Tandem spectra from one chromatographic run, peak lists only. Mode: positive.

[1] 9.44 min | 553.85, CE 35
- Main peaks, over 15%: 424.96	440.39	441.34	485.19	536.67	538.10
- Other peaks, up to 15%: 159.09	260.96	284.03	355.10	398.23	408.81	412.33	420.23	436.85	438.42	441.97	461.20	462.03	465.95	477.41	478.42	503.27	538.98	542.14

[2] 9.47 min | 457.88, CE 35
- Main peaks, over 15%: 158.96	299.97	320.97	321.93	343.20	343.91	344.84	363.05	439.10	439.71	440.61	443.00
- Other peaks, up to 15%: 149.46	156.20	165.12	191.27	197.09	304.18	328.40	339.06	342.20	353.64	361.56	364.03	369.88	376.16	383.16	407.01	410.06	413.66	426.88	428.26	434.52	436.96	441.64	457.87

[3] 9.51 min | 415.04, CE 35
- Main peaks, over 15%: 327.07
- Other peaks, up to 15%: 344.94	399.09

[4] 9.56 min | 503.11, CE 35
- Main peaks, over 15%: 281.09	415.23
- Other peaks, up to 15%: 221.19	265.12	298.20	298.99	341.09	484.86

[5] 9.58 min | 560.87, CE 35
- Main peaks, over 15%: 159.15	425.07	441.62	445.80	447.03	466.56	467.22	516.15	528.61	542.07	543.21	544.55
- Other peaks, up to 15%: 226.15	251.96	373.22	395.36	413.34	428.49	429.16	431.02	440.57	444.94	449.17	463.22	471.44	476.37	485.64	501.69	503.39	517.28	519.83	525.32	531.39	541.14	543.92

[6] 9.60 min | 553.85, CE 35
- Main peaks, over 15%: 424.02	424.96	441.21	461.08	461.97	478.96	537.53	538.72
- Other peaks, up to 15%: 262.06	289.28	296.06	314.10	338.98	385.03	394.23	410.93	418.79	442.19	443.45	457.31	459.03	459.82	479.58	493.45	496.61	509.75	515.01	528.13	530.65	540.28

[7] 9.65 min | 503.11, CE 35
- Main peaks, over 15%: 281.10	415.21
- Other peaks, up to 15%: 221.20	298.25	298.96	341.06

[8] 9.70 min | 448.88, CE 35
- Main peaks, over 15%: 159.03	280.90	334.99	430.19	432.09	433.20
- Other peaks, up to 15%: 255.17	313.07	336.02	337.15	343.16	344.05	345.01	353.13	355.00	361.39

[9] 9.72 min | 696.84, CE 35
- Main peaks, over 15%: 560.98
- Other peaks, up to 15%: 582.96	678.98

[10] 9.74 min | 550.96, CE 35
- Main peaks, over 15%: 306.08	415.01	437.25	457.47	461.20	461.99	463.02	532.09
- Other peaks, up to 15%: 322.33	329.00	368.95	401.16	418.50	419.88	421.20	435.27	435.98	437.91	455.10	456.21	488.52	491.33	506.71	515.03	522.81	533.27	534.32	550.73

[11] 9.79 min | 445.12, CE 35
- Main peaks, over 15%: 340.94	429.10

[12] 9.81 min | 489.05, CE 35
- Main peaks, over 15%: 401.05
- Other peaks, up to 15%: 471.19

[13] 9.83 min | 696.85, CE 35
- Main peaks, over 15%: 560.97
- Other peaks, up to 15%: 583.04	678.23	678.85

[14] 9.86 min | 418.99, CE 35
- Main peaks, over 15%: 324.99	329.00	330.01	331.06	401.06	403.11
- Other peaks, up to 15%: 305.12	324.26	328.12	342.18	342.86	346.92	347.96	402.01	417.06

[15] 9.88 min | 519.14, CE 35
- Main peaks, over 15%: 281.09	404.94	503.03
- Other peaks, up to 15%: 265.23	298.28	299.35	341.16	365.50	383.36	402.30	404.06	424.91	425.72	475.24	487.70	498.68	500.39	501.24	502.00

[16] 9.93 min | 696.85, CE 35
- Main peaks, over 15%: 561.06
- Other peaks, up to 15%: 582.81	678.66

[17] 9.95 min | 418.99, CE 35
- Main peaks, over 15%: 324.94	329.12	330.02	400.52	401.13	403.21
- Other peaks, up to 15%: 304.86	328.01	331.03	341.57	342.62	347.09	347.74	348.53	377.78	387.01	402.31

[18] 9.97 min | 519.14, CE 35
- Main peaks, over 15%: 281.09	298.55	404.80	500.99	503.12
- Other peaks, up to 15%: 221.06	253.18	265.04	356.38	399.24	415.17	422.03	422.99	425.03	446.37	477.81	500.30	502.08	518.87	519.54

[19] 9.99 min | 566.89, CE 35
- Main peaks, over 15%: 431.05	452.95
- Other peaks, up to 15%: 301.20	345.10	351.54	427.71	430.35	452.02	473.03	477.93	478.98	535.86	538.50	548.63	549.51

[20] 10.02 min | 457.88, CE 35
- Main peaks, over 15%: 158.97	322.11	343.25	343.96	363.50	438.96	439.80	440.91
- Other peaks, up to 15%: 191.12	211.97	217.20	273.26	314.79	346.09	356.24	362.27	364.14	395.74	402.16	413.12	414.24	429.30	437.84	443.13	457.97

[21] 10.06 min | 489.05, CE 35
- Main peaks, over 15%: 401.03
- Other peaks, up to 15%: 418.35

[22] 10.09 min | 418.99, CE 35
- Main peaks, over 15%: 324.97	329.04	330.05	401.04	402.11	403.14
- Other peaks, up to 15%: 305.06	328.09	331.00	342.60	346.25	347.39

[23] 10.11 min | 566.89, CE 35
- Main peaks, over 15%: 430.46	431.10	453.02
- Other peaks, up to 15%: 301.14	343.09	344.10	402.93	451.90	472.24	473.00	477.18	478.22	479.30	522.06	526.11	535.26	541.36	548.27	549.11	549.95

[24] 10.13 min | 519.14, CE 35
- Main peaks, over 15%: 281.10	501.32	503.18
- Other peaks, up to 15%: 296.68	298.62	350.20	383.01	404.83	414.95	490.02	502.27	519.28

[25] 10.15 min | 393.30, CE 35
- Main peaks, over 15%: 279.01	280.03	281.22	299.10	374.81
- Other peaks, up to 15%: 127.16	133.53	134.20	150.18	165.24	210.38	229.38	240.28	257.17	275.08	275.92	282.24	289.98	297.03	300.15	322.23	346.28	350.75	352.48	357.15	363.09	371.01	373.21	375.63	376.31

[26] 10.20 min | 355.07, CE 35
- Main peaks, over 15%: 267.03	284.97
- Other peaks, up to 15%: 339.15

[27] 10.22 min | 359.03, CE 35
- Main peaks, over 15%: 269.17	270.14	341.04
- Other peaks, up to 15%: 264.91	267.45	268.21	271.16	286.17	326.98	342.21	343.10	358.89

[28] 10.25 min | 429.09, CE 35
- Main peaks, over 15%: 341.09
- Other peaks, up to 15%: 318.95	358.65

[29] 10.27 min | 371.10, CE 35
- Main peaks, over 15%: 355.14
- Other peaks, up to 15%: 282.16

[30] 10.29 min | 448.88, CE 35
- Main peaks, over 15%: 159.00	281.03	334.18	335.08	355.02	430.99	432.07	433.03
- Other peaks, up to 15%: 313.06	316.50	335.71	337.88	343.23	344.27	361.60	366.98	402.94	413.04

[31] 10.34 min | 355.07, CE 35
- Main peaks, over 15%: 267.06	284.87
- Other peaks, up to 15%: 339.15

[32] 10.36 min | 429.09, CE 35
- Main peaks, over 15%: 341.05
- Other peaks, up to 15%: 318.92	357.89	358.72

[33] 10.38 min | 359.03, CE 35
- Main peaks, over 15%: 269.07	270.04	341.02
- Other peaks, up to 15%: 268.01	271.07	286.95	288.05	327.19	342.22	343.09	358.92

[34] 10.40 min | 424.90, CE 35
- Main peaks, over 15%: 159.00
- Other peaks, up to 15%: 330.97	407.11

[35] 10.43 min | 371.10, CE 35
- Main peaks, over 15%: 355.05
- Other peaks, up to 15%: 259.15	282.28

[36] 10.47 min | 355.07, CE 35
- Main peaks, over 15%: 267.06	284.87
- Other peaks, up to 15%: 339.09

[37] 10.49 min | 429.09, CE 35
- Main peaks, over 15%: 341.08
- Other peaks, up to 15%: 318.98	358.05	358.76

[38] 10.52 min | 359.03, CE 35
- Main peaks, over 15%: 269.02	270.07	271.14	341.04
- Other peaks, up to 15%: 268.01	286.78	288.01	327.10	342.36	343.14

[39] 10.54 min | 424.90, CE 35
- Main peaks, over 15%: 158.92	330.94
- Other peaks, up to 15%: 311.07	406.15	407.12

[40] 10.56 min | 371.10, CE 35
- Main peaks, over 15%: 355.10
- Other peaks, up to 15%: 129.01	281.99

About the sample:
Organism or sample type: Homo sapiens
Acquired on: Thermo LTQ XL
Fraction: gel slice H
Treatment: exercise on treadmill
Method: gel loaded with 2ug_Protein
Material: sweat
This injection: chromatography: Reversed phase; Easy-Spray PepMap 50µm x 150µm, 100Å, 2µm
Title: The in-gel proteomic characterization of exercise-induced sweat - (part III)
